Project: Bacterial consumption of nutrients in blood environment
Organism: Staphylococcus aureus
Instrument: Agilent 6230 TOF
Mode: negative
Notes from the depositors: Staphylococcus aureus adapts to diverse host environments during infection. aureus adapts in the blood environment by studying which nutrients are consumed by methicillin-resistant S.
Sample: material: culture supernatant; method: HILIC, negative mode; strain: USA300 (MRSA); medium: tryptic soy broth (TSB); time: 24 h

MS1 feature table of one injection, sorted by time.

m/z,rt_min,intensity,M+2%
535.298,11.46,2.0e4,-
494.270,11.46,1.8e4,-
404.177,11.46,1.6e4,-
464.266,11.46,1.6e4,-
292.165,11.46,1.6e4,-
578.330,11.46,1.4e4,-
439.213,11.46,1.3e4,-
263.171,11.46,1.2e4,-
834.415,11.46,9.9e3,-
625.317,11.46,9.7e3,-
606.319,11.46,8.7e3,-
611.301,11.46,7.9e3,-
625.398,11.46,7.2e3,-
731.412,11.46,6.6e3,-
483.228,11.46,6.4e3,-
888.465,11.46,5.6e3,-
414.269,11.47,2.7e4,-
793.448,11.47,2.7e4,-
510.262,11.47,2.2e4,-
534.302,11.47,2.0e4,-
374.205,11.47,1.8e4,-
379.208,11.47,1.8e4,-
455.221,11.47,1.8e4,-
591.315,11.47,1.7e4,-
383.185,11.47,1.7e4,-
519.300,11.47,1.6e4,-
607.295,11.47,1.6e4,-
450.245,11.47,1.6e4,-
457.227,11.47,1.6e4,-
485.300,11.47,1.6e4,-
411.198,11.47,1.5e4,-
711.408,11.47,1.5e4,-
583.320,11.47,1.4e4,-
564.308,11.47,1.3e4,-
503.235,11.47,1.3e4,-
587.323,11.47,1.1e4,-
526.331,11.47,1.1e4,-
298.150,11.47,1.1e4,-
512.239,11.47,1.0e4,-
635.321,11.47,9.8e3,-
441.204,11.47,9.7e3,-
459.294,11.47,9.7e3,-
1055.608,11.47,9.6e3,-
569.311,11.47,9.4e3,-
472.265,11.47,8.3e3,-
760.412,11.47,7.6e3,-
732.400,11.47,7.6e3,-
757.420,11.47,7.2e3,-
665.359,11.47,6.5e3,-
476.246,11.47,6.3e3,-
552.291,11.47,6.2e3,-
660.365,11.47,5.9e3,-
644.343,11.49,4.3e4,-
656.381,11.49,3.3e4,-
460.273,11.49,3.2e4,-
425.212,11.49,3.2e4,-
389.219,11.49,3.0e4,-
459.207,11.49,2.9e4,-
713.402,11.49,2.7e4,-
503.353,11.49,2.4e4,-
351.179,11.49,2.3e4,-
612.371,11.49,2.2e4,-
631.356,11.49,1.8e4,-
598.353,11.49,1.2e4,-
572.329,11.49,1.1e4,-
717.398,11.49,8.7e3,-
608.305,11.49,7.7e3,-
573.313,11.49,7.5e3,-
987.501,11.49,7.0e3,-
639.331,11.49,6.9e3,-
463.265,11.51,4.0e4,-
340.161,11.51,2.9e4,-
558.322,11.51,2.8e4,-
245.061,11.51,2.0e4,-
160.976,11.51,1.1e4,-
767.447,11.51,8.4e3,-
111.884,11.51,5.8e3,-
380.142,11.52,4.1e4,-
280.142,11.52,3.3e4,-
571.298,11.52,2.2e4,-
84.008,11.52,2.2e4,-
282.138,11.52,1.4e4,-
578.281,11.52,1.3e4,-
159.980,11.52,1.1e4,-
504.244,11.52,1.1e4,-
664.358,11.52,7.0e3,-
313.049,11.52,6.4e3,-
148.948,11.52,6.1e3,-
627.353,11.52,5.8e3,-
500.174,11.54,4.2e4,-
400.177,11.54,3.5e4,34
426.269,11.54,2.5e4,-
459.276,11.54,2.5e4,-
327.065,11.54,2.0e4,-
532.285,11.54,1.9e4,-
624.280,11.54,1.7e4,-
602.303,11.54,1.7e4,-
729.401,11.54,1.2e4,-
486.246,11.54,1.2e4,-
449.175,11.54,9.6e3,-
